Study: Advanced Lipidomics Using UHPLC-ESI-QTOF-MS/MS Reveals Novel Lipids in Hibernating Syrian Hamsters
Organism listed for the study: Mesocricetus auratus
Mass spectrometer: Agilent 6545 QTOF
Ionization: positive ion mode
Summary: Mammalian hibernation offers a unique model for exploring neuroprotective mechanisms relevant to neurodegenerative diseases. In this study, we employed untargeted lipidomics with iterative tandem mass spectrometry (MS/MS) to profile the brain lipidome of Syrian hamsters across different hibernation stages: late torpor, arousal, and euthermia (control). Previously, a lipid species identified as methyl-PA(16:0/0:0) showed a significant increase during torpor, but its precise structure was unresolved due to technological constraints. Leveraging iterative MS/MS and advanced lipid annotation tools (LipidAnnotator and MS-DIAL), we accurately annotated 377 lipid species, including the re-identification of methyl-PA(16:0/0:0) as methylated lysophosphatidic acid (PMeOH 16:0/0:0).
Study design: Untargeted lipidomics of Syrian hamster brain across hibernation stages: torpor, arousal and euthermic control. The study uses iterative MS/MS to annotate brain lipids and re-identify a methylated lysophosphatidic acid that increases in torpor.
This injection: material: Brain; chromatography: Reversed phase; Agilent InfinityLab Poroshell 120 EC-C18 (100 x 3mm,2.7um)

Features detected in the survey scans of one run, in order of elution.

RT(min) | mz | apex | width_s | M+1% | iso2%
9.19 | 936.553 | 5.9e2 | 14 | - | -
9.19 | 808.654 | 5.9e2 | 12 | 60 | -
9.19 | 851.650 | 5.8e2 | 9 | 62 | -
9.19 | 876.509 | 4.7e2 | 11 | - | -
9.19 | 860.538 | 3.9e2 | 14 | - | -
9.21 | 850.529 | 1.1e3 | 9 | 85 | -
9.21 | 920.559 | 7.1e2 | 19 | 50 | -
9.21 | 854.534 | 5.0e2 | 12 | - | -
9.24 | 902.511 | 9.7e2 | 17 | 48 | -
9.24 | 868.654 | 9.2e2 | 11 | 70 | -
9.24 | 944.501 | 9.1e2 | 14 | 65 | -
9.26 | 828.667 | 5.9e2 | 8 | - | -
9.26 | 862.554 | 5.4e2 | 12 | - | -
9.28 | 770.613 | 8.5e2 | 15 | 49 | -
9.28 | 423.337 | 5.6e2 | 9 | - | -
9.28 | 557.444 | 4.0e2 | 6 | - | -
9.30 | 863.550 | 7.2e2 | 19 | - | -
9.30 | 457.320 | 3.9e2 | 6 | - | -
9.32 | 153.139 | 1.3e3 | 123 | - | -
9.32 | 742.538 | 8.8e2 | 16 | 51 | -
9.32 | 395.305 | 7.5e2 | 11 | - | -
9.32 | 726.543 | 6.3e2 | 10 | - | -
9.34 | 832.585 | 5.1e2 | 16 | - | -
9.34 | 1484.145 | 4.2e2 | 5 | 90 | -
9.37 | 770.062 | 1.3e3 | 12 | - | -
9.39 | 602.492 | 6.2e2 | 10 | - | -
9.39 | 184.074 | 4.1e2 | 10 | - | -
9.39 | 843.534 | 3.9e2 | 25 | - | -
9.41 | 566.319 | 8.3e2 | 17 | - | -
9.41 | 1516.129 | 5.6e2 | 10 | 87 | -
9.44 | 876.542 | 1.3e3 | 15 | - | -
9.44 | 1594.178 | 5.5e2 | 10 | 111 | -
9.44 | 626.341 | 3.7e2 | 14 | - | -
9.46 | 822.562 | 1.6e3 | 14 | 56 | 108
9.46 | 772.079 | 1.1e3 | 11 | - | -
9.46 | 877.666 | 1.0e3 | 13 | - | -
9.46 | 1346.096 | 9.2e2 | 11 | 108 | 54
9.46 | 804.565 | 4.5e2 | 11 | - | -
9.46 | 1199.329 | 4.1e2 | 11 | 137 | -
9.48 | 834.670 | 1.0e3 | 11 | 47 | -
